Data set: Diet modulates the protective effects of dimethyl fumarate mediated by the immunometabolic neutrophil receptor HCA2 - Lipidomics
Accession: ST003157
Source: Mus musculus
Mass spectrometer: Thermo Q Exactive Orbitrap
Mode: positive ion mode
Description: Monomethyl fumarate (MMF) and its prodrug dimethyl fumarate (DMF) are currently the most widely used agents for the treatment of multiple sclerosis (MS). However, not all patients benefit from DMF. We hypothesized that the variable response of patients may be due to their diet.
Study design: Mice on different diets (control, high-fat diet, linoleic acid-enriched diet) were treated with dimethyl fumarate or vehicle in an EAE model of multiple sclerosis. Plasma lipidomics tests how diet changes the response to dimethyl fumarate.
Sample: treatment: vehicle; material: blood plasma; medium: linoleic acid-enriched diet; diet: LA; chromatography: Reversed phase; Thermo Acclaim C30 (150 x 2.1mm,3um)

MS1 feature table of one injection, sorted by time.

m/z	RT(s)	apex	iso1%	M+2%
866.664	927	6.4e6	52	-
850.668	927	4.7e6	57	-
654.640	927	3.0e6	42	-
586.593	927	2.6e6	42	-
970.727	927	1.3e6	-	-
622.614	927	1.0e6	42	-
888.647	927	1.0e6	60	-
1010.612	927	5.5e5	52	-
636.629	927	5.2e5	-	-
958.748	927	4.4e5	82	-
864.607	927	4.4e5	-	-
605.512	927	4.1e5	-	-
1674.321	927	3.9e5	-	-
837.681	931	1.2e7	57	18
868.680	931	7.6e6	54	17
903.655	931	2.9e6	56	-
695.559	931	2.6e6	52	-
906.260	931	2.5e6	-	-
907.261	931	2.5e6	82	46
890.662	931	1.4e6	-	-
631.528	931	1.1e6	43	-
971.644	931	1.0e6	60	-
872.651	931	9.1e5	66	-
690.604	931	8.9e5	52	-
1107.618	931	5.1e5	57	-
813.766	931	4.7e5	-	-
1040.634	931	3.7e5	-	-
647.522	934	8.1e6	43	9
642.567	934	4.1e6	39	7
826.669	934	3.6e6	48	-
905.669	934	1.8e6	51	15
657.544	934	1.1e6	41	-
848.651	934	8.6e5	-	-
663.497	934	7.4e5	39	-
644.598	934	7.1e5	47	-
973.658	934	6.1e5	56	-
1041.646	934	4.8e5	52	-
1109.634	934	3.2e5	-	-
663.455	937	1.0e6	-	-
685.437	937	4.0e5	47	-
750.409	937	3.6e5	-	-
618.581	939	1.4e6	40	-
711.555	939	1.2e6	54	-
1498.939	939	1.2e6	88	41
596.599	939	8.8e5	43	-
706.599	939	6.7e5	47	-
1520.920	939	6.5e5	85	48
1515.967	939	5.2e5	91	-
1339.885	939	3.1e5	82	-
688.623	941	1.2e7	45	11
1354.258	941	7.5e5	87	-
704.598	941	4.0e5	55	-
988.739	941	3.7e5	-	-
666.641	944	1.1e7	46	12
827.703	944	9.0e6	55	15
789.686	944	4.7e6	48	13
784.624	944	2.2e6	60	-
849.685	944	1.9e6	-	-
648.630	944	1.4e6	47	-
992.764	944	1.3e6	56	-
593.599	944	1.2e6	-	-
811.668	944	1.0e6	37	-
756.615	944	1.0e6	54	-
643.604	944	6.2e5	-	-
615.582	944	5.7e5	-	-
917.674	944	5.1e5	47	-
806.606	944	4.9e5	-	-
932.635	944	3.8e5	-	-
828.589	944	3.1e5	-	-
832.666	947	3.6e6	52	-
656.597	947	3.3e6	45	-
834.680	947	2.5e6	-	-
616.605	947	1.5e6	42	-
792.672	947	1.1e6	59	-
650.646	947	8.9e5	-	-
634.615	947	8.9e5	-	-
810.686	947	8.8e5	-	-
812.700	947	7.6e5	-	-
705.502	947	7.1e5	45	-
1014.746	947	7.0e5	63	-
752.621	947	4.1e5	61	-
670.612	947	3.7e5	39	-
727.484	947	3.7e5	51	-
619.603	950	7.0e5	50	-
796.668	950	5.7e5	56	-
841.718	950	5.2e5	-	-
596.545	950	4.8e5	-	-
662.607	954	1.1e7	44	10
640.625	954	1.0e7	44	10
746.607	954	2.0e6	44	-
622.614	954	1.9e6	37	27
808.621	954	1.2e6	46	-
807.611	954	1.1e6	-	-
669.544	954	7.2e5	-	-
684.651	957	4.3e6	45	12
733.596	957	3.6e6	45	13
846.706	957	3.4e6	52	-
833.711	957	2.4e6	50	11
677.549	957	1.5e6	47	-
1027.631	957	1.5e6	55	16
808.663	957	1.2e6	-	-
782.608	957	1.1e6	54	-
804.649	957	1.1e6	47	-
1095.618	957	9.2e5	60	24
801.625	957	8.0e5	-	-
1669.362	957	7.9e5	-	-
855.694	957	7.7e5	-	-
881.626	957	7.1e5	41	40
902.702	957	6.9e5	56	21
856.679	957	6.6e5	52	17
786.681	957	6.1e5	-	-
874.668	957	5.8e5	50	-
1163.607	957	5.8e5	58	-
768.589	957	5.2e5	41	-
764.594	957	4.6e5	56	-
1041.646	957	4.6e5	-	-
895.700	957	4.1e5	35	-
949.613	957	3.8e5	71	-
721.574	957	3.5e5	-	-
1177.623	957	3.1e5	-	-
1199.810	957	3.1e5	-	-
891.655	961	6.7e6	53	14
830.663	961	2.9e6	54	-
959.643	961	2.3e6	52	14
630.580	961	1.5e6	44	11
728.641	961	1.3e6	42	-
731.580	961	1.2e6	51	-
1624.345	961	1.1e6	98	-
964.738	961	9.7e5	63	-
590.588	961	8.3e5	38	-
908.646	961	6.9e5	53	-
852.645	961	6.7e5	47	-
806.688	961	4.7e5	75	-
824.169	961	4.4e5	-	-
1109.634	961	3.9e5	50	-
608.598	961	3.8e5	42	-
846.294	966	1.4e7	86	69
575.502	966	4.3e5	-	-
846.677	966	3.2e5	44	-
645.543	970	4.1e6	43	12
1622.346	970	4.2e5	-	-
618.617	973	1.0e7	44	-
671.558	973	4.9e6	44	-
737.569	973	4.0e6	-	-
619.526	973	2.4e6	-	-
600.606	973	1.5e6	-	-
810.636	973	1.5e6	52	-
1260.081	973	1.4e6	-	-
876.683	973	9.1e5	57	-
830.705	977	7.1e6	54	-
1459.208	977	6.9e6	94	-
758.603	977	6.8e6	44	-
668.651	977	5.7e6	53	-
852.686	977	4.8e6	57	-
732.613	977	4.1e6	50	-
1284.089	977	3.6e6	-	-
784.619	977	3.6e6	45	20
631.563	977	3.3e6	46	-
640.585	977	2.6e6	37	-
666.602	977	2.4e6	-	-
661.489	977	2.2e6	-	-
650.646	977	1.3e6	-	-
616.601	977	1.2e6	-	-
726.623	977	1.2e6	69	-
881.676	977	9.3e5	-	-
834.634	977	9.0e5	-	-
634.612	977	7.3e5	-	-
752.639	977	4.6e5	-	-
1316.056	980	7.6e6	89	44
697.606	980	6.5e6	55	22
729.523	980	5.9e6	42	14
1368.069	980	5.4e6	94	-
605.548	980	4.0e6	42	-
827.698	980	3.4e6	-	-
657.509	980	2.4e6	-	-
776.649	980	2.0e6	51	36
325.016	980	1.8e6	-	-
865.497	980	1.7e6	48	-
1286.099	980	1.7e6	-	-
325.267	980	1.5e6	-	-
1436.055	980	1.2e6	-	-
719.494	980	9.9e5	-	-
880.676	980	8.1e5	-	-
882.691	980	7.9e5	-	-
666.637	980	7.3e5	-	-
743.538	980	6.7e5	-	-
664.454	980	6.1e5	-	-
656.627	983	8.2e6	-	-
878.697	983	3.4e6	47	-
1300.211	983	3.1e6	101	-
746.511	983	1.3e6	-	-
661.583	983	1.1e6	-	-
563.538	983	1.0e6	-	-
933.484	983	7.7e5	-	-
797.509	983	7.6e5	-	-
784.699	983	7.1e5	-	-
789.656	983	7.0e5	-	-
581.548	983	6.8e5	-	-
699.634	983	4.5e5	-	-
753.642	983	4.1e5	-	-
802.664	986	1.8e7	51	14
465.393	986	1.5e7	33	-
1216.063	986	1.3e7	82	39
1321.143	986	7.5e6	97	42
493.424	986	7.5e6	31	-
754.654	986	2.1e6	42	-
603.531	986	1.5e6	29	-
808.619	986	1.4e6	66	-
580.602	986	1.3e6	-	-
712.640	986	5.4e5	-	-
975.749	986	5.3e5	-	-
612.607	990	1.4e7	46	-
841.715	990	3.8e6	56	13
1242.078	990	3.5e6	82	40
600.606	990	2.0e6	-	-
537.523	990	1.9e6	40	-
264.268	990	1.7e6	-	-
824.646	990	1.4e6	40	-
1288.179	990	1.0e6	-	-
610.612	990	9.3e5	-	-
572.559	990	8.9e5	-	-
665.571	990	6.0e5	-	-
537.451	990	3.9e5	-	-
495.440	992	1.4e7	36	8
521.456	992	1.3e7	35	-
760.619	992	9.7e6	46	12
1352.115	992	6.3e6	91	41
577.515	992	5.6e6	36	8
703.526	992	3.8e6	52	18
383.315	992	3.6e6	-	-
619.601	992	3.0e6	-	-
803.700	992	2.6e6	55	-
856.676	992	2.6e6	50	19
1225.138	992	2.6e6	-	-
782.602	992	1.8e6	65	-
810.681	992	1.5e6	-	-
1348.163	992	5.5e5	-	-
755.539	992	5.3e5	-	-
863.698	992	5.0e5	-	-
723.622	992	4.9e5	-	-
749.547	996	4.7e6	51	-
744.591	996	3.1e6	56	19
727.565	996	2.8e6	71	-
850.669	996	1.8e6	56	-
437.362	996	7.2e5	34	-
810.717	996	6.7e5	55	-
825.686	996	4.6e5	-	-
836.733	996	4.2e5	-	-
676.621	999	1.0e7	43	11
519.440	999	8.4e6	38	-
1283.143	999	7.1e6	85	39
870.693	999	5.6e6	47	15
491.409	999	4.8e6	34	-
1378.133	999	3.7e6	91	46
729.543	999	3.3e6	42	16
1293.221	999	2.8e6	-	-
1368.204	999	2.8e6	-	-
636.628	999	2.7e6	43	-
1404.149	999	2.7e6	84	-
854.697	999	2.5e6	54	-
1363.198	999	2.1e6	-	-
1341.184	999	2.1e6	88	-
1315.170	999	2.0e6	88	44
918.694	999	1.2e6	-	-
736.645	999	1.1e6	37	-
787.640	999	7.8e5	-	-
877.685	999	6.5e5	-	-
622.613	1002	1.3e7	48	12
1459.288	1002	9.0e6	97	46
1266.201	1002	4.8e6	-	-
1491.314	1002	4.6e6	-	-
586.592	1002	3.5e6	-	-
1528.262	1002	2.5e6	88	49
818.663	1002	2.4e6	49	-
919.690	1002	1.3e6	-	-
1502.245	1002	1.1e6	102	-
1486.313	1002	1.0e6	-	-
758.629	1002	9.7e5	40	-
892.676	1002	7.8e5	68	-
772.657	1002	7.3e5	42	-
1123.650	1002	5.8e5	57	-
874.667	1002	5.6e5	54	-
660.568	1002	5.3e5	-	-
750.635	1002	4.8e5	-	-
1476.229	1002	4.6e5	-	-
549.487	1002	3.5e5	-	-
806.568	1002	3.4e5	-	-
812.652	1002	3.4e5	-	-
905.669	1005	1.5e7	53	15
828.683	1005	4.7e6	48	-
973.657	1005	4.2e6	53	17
1630.392	1005	3.3e6	112	61
1245.530	1005	3.1e6	-	-
1041.644	1005	2.3e6	59	18
815.638	1005	1.9e6	-	-
1109.633	1005	1.7e6	54	18
838.183	1005	1.6e6	-	-
853.654	1005	1.6e6	55	-
778.608	1005	1.4e6	-	-
922.659	1005	1.2e6	45	-
1313.518	1005	1.2e6	-	-
895.640	1005	1.1e6	51	37
547.472	1005	8.7e5	-	-
1055.661	1005	8.0e5	53	-
987.674	1005	7.8e5	61	-
1177.620	1005	7.4e5	68	-
1381.507	1005	7.1e5	-	-
948.740	1005	5.8e5	-	-
990.648	1005	5.4e5	-	-
780.550	1005	4.7e5	75	-
815.575	1005	4.6e5	-	-
963.627	1005	4.6e5	74	71
840.644	1005	4.2e5	-	-
921.714	1005	4.0e5	-	-
844.678	1009	7.3e6	50	16
866.660	1009	1.5e6	51	-
986.778	1009	6.5e5	61	-
629.548	1009	5.5e5	58	-
1031.615	1009	4.3e5	59	-
934.646	1009	3.8e5	-	-
1245.605	1009	3.5e5	62	-
1647.373	1013	7.6e6	-	-
1649.374	1013	6.9e6	87	50
1525.260	1013	1.3e6	102	53
1456.285	1013	1.1e6	97	-
763.583	1013	8.3e5	46	-
1718.364	1013	6.8e5	-	-
649.574	1013	6.4e5	-	-
842.692	1013	4.0e5	-	-
904.716	1013	3.6e5	-	-
757.594	1013	3.6e5	-	-
614.624	1016	3.0e6	-	-
902.666	1016	1.8e6	-	-
1484.316	1016	1.6e6	79	-
1488.248	1016	9.3e5	-	-
809.627	1016	9.2e5	-	-
1482.300	1016	7.4e5	-	-
1551.275	1016	5.9e5	86	-
970.653	1016	4.7e5	49	-
805.676	1016	4.3e5	-	-
867.706	1016	3.5e5	-	-
866.705	1016	3.5e5	-	-
650.645	1019	1.4e7	46	10
672.627	1019	1.4e7	44	11
675.554	1019	1.2e7	44	11
920.312	1019	8.3e6	88	76
630.619	1019	3.1e6	45	-
1325.191	1019	2.6e6	88	41
648.630	1019	1.5e6	-	-
453.394	1019	1.3e6	34	-
1322.263	1019	1.1e6	71	-
1328.119	1019	1.0e6	82	-
1323.178	1019	9.6e5	84	-
1389.221	1019	9.5e5	86	48
916.677	1019	7.8e5	60	-
1320.249	1019	6.2e5	94	-
950.759	1019	4.6e5	56	-
670.600	1022	8.6e6	-	-
739.585	1022	6.7e6	50	12
734.630	1022	5.6e6	50	-
894.696	1022	5.5e6	58	26
691.528	1022	8.7e5	47	-
517.426	1022	8.3e5	37	-
755.560	1022	6.8e5	52	21
698.629	1022	5.3e5	50	-
1392.151	1022	5.2e5	78	-
717.604	1022	3.1e5	-	-
841.720	1023	7.2e5	41	-
567.441	1023	3.1e5	44	-
784.647	1025	8.0e6	52	15
789.601	1025	7.9e6	56	15
701.570	1025	1.5e6	51	13
696.615	1025	1.1e6	49	-
805.576	1025	1.1e6	65	28
767.620	1025	4.5e5	53	-
1299.177	1028	4.2e5	-	-
605.492	1028	4.0e5	-	-
646.612	1030	1.4e7	44	10
624.630	1030	1.1e7	44	10
606.619	1030	3.0e6	45	10
684.628	1030	2.0e6	48	-
644.636	1030	9.5e5	49	-
1270.237	1030	7.6e5	89	-
1282.236	1030	5.8e5	89	49
662.646	1030	5.2e5	-	-
1054.299	1030	4.9e5	-	-
1056.299	1030	4.8e5	67	-
1012.796	1030	3.2e5	85	-
662.586	1030	3.1e5	54	-
761.627	1035	2.5e6	45	11
747.630	1035	1.5e6	55	-
835.642	1035	1.4e6	61	-
756.671	1035	1.3e6	50	-
769.612	1035	1.1e6	49	16
892.678	1035	1.0e6	54	-
688.558	1035	6.4e5	-	-
683.601	1035	4.6e5	-	-
840.705	1035	4.4e5	-	-
788.709	1035	3.7e5	-	-
870.696	1038	1.0e7	56	18
